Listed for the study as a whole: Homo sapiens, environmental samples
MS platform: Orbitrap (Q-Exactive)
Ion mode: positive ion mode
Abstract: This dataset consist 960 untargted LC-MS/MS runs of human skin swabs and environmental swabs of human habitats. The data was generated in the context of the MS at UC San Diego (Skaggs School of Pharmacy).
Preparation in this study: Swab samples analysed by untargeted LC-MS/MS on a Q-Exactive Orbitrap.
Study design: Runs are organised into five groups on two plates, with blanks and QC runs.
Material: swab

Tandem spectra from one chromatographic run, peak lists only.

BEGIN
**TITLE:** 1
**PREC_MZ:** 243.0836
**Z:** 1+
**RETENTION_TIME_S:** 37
243.084,999 | 86.097,320 | 197.128,250 | 84.045,240 | 152.981,203 |
99.044,193 | 123.081,188 | 126.964,170 | 97.065,169 | 165.091,168 |
215.028,167 | 125.060,164 | 83.050,161 | 95.049,161 | 184.099,161 |
81.070,147 | 127.075,145 | 112.077,137 | 226.111,137 | 84.961,137 |
155.072,132 | 109.066,131 | 132.103,130 | 183.103,128 | 147.082,126 |
156.986,124 | 181.100,119 | 139.077,119
END

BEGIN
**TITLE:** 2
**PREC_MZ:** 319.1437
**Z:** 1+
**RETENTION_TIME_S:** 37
259.115,999 | 260.118,153 | 207.031,144 | 157.049,132 | 86.097,103 |
148.990,67 | 173.131,65 | 125.023,65 | 141.056,57 | 303.145,54 |
130.980,50 | 259.090,45 | 116.072,44 | 85.030,39 | 201.126,35 |
205.018,31
END

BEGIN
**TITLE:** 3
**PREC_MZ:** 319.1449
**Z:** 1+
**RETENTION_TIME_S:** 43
259.115,999 | 203.023,223 | 319.141,192 | 260.118,145 | 221.033,93 |
191.059,90 | 185.012,64 | 207.031,63 | 303.146,49 | 301.096,49 |
209.073,25 | 130.980,23 | 205.019,21
END

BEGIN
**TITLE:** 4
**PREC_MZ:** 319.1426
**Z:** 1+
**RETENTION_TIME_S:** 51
259.115,999 | 303.140,162 | 260.118,155 | 203.023,87 | 261.134,67 |
116.072,60 | 259.090,41 | 221.034,28 | 86.097,27 | 303.109,24 |
139.040,22
END

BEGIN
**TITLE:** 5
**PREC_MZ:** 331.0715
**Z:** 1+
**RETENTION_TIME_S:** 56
203.022,999 | 221.033,483 | 185.015,262 | 331.070,244 | 149.060,141 |
86.098,97 | 217.078,74 | 159.035,74 | 313.137,63 | 204.029,57 |
137.061,56 | 167.073,55 | 219.057,55 | 199.066,52 | 222.039,48 |
185.083,47 | 301.142,47 | 184.995,37 | 141.023,34 | 107.087,26 |
125.097,24 | 143.108,24 | 116.072,22
END

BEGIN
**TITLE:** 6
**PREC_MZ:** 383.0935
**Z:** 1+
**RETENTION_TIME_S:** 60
185.042,999 | 225.041,774 | 223.043,724 | 140.070,647 | 221.045,625 |
183.101,424 | 143.108,149 | 125.097,145 | 120.082,135 | 203.026,131 |
107.087,128 | 110.072,120 | 165.091,118 | 339.165,111 | 135.045,101
END

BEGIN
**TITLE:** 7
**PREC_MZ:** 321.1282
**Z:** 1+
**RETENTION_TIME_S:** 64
277.095,999 | 303.140,824 | 280.175,267 | 233.069,254 | 251.080,200 |
207.054,177 | 304.150,152 | 86.061,151 | 87.045,104 | 163.030,103 |
305.116,92 | 121.040,58 | 139.052,47 | 139.041,44 | 89.061,42 |
250.150,40 | 189.045,38 | 305.150,32 | 261.125,32 | 99.045,29 |
85.030,29 | 217.079,28 | 251.150,24 | 95.087,24 | 97.066,23 |
139.076,23 | 143.108,23 | 81.071,22
END

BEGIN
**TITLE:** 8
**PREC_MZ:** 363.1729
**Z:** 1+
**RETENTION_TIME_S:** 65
303.141,999 | 185.117,178 | 304.145,174 | 303.089,171 | 304.212,129 |
167.070,82 | 188.073,70 | 151.039,68 | 203.056,54 | 181.052,34 |
123.046,32
END

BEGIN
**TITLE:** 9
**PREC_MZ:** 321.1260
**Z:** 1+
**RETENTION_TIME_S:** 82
303.141,999 | 280.175,490 | 86.061,201 | 87.045,181 | 304.145,173 |
89.061,85 | 177.057,54 | 99.045,51 | 239.151,50 | 303.108,35 |
109.066,31 | 139.040,27 | 175.098,27 | 241.146,25 | 133.087,24 |
207.055,22 | 95.050,21 | 139.052,21 | 251.081,21 | 165.093,20
END

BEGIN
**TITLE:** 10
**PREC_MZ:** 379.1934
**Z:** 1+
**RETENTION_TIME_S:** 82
379.193,999 | 319.114,144 | 181.088,103 | 321.181,22 | 199.098,21 |
120.082,18 | 361.190,14 | 123.046,14 | 101.061,13 | 200.102,13 |
127.040,13 | 136.077,13 | 363.161,13 | 259.066,12 | 293.080,12 |
139.041,12 | 128.044,12 | 269.072,11 | 98.977,11 | 110.072,11 |
79.946,11
END

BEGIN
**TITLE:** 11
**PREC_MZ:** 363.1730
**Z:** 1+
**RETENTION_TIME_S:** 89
303.141,999 | 304.145,170 | 167.070,126 | 305.155,45 | 123.044,22 |
181.049,22
END

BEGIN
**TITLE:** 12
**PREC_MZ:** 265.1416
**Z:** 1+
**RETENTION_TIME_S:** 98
135.080,999 | 175.076,880 | 139.039,857 | 247.132,830 | 187.112,828 |
185.083,805 | 203.106,767 | 99.044,759 | 161.096,756 | 109.065,711 |
153.055,691 | 119.086,646 | 121.065,645 | 95.050,623 | 165.091,612 |
175.114,612 | 147.080,610 | 201.127,569 | 159.080,554 | 145.101,541 |
207.100,534 | 105.070,516 | 159.117,513 | 93.071,510 | 89.060,508 |
131.085,475 | 123.081,459 | 120.082,458
END
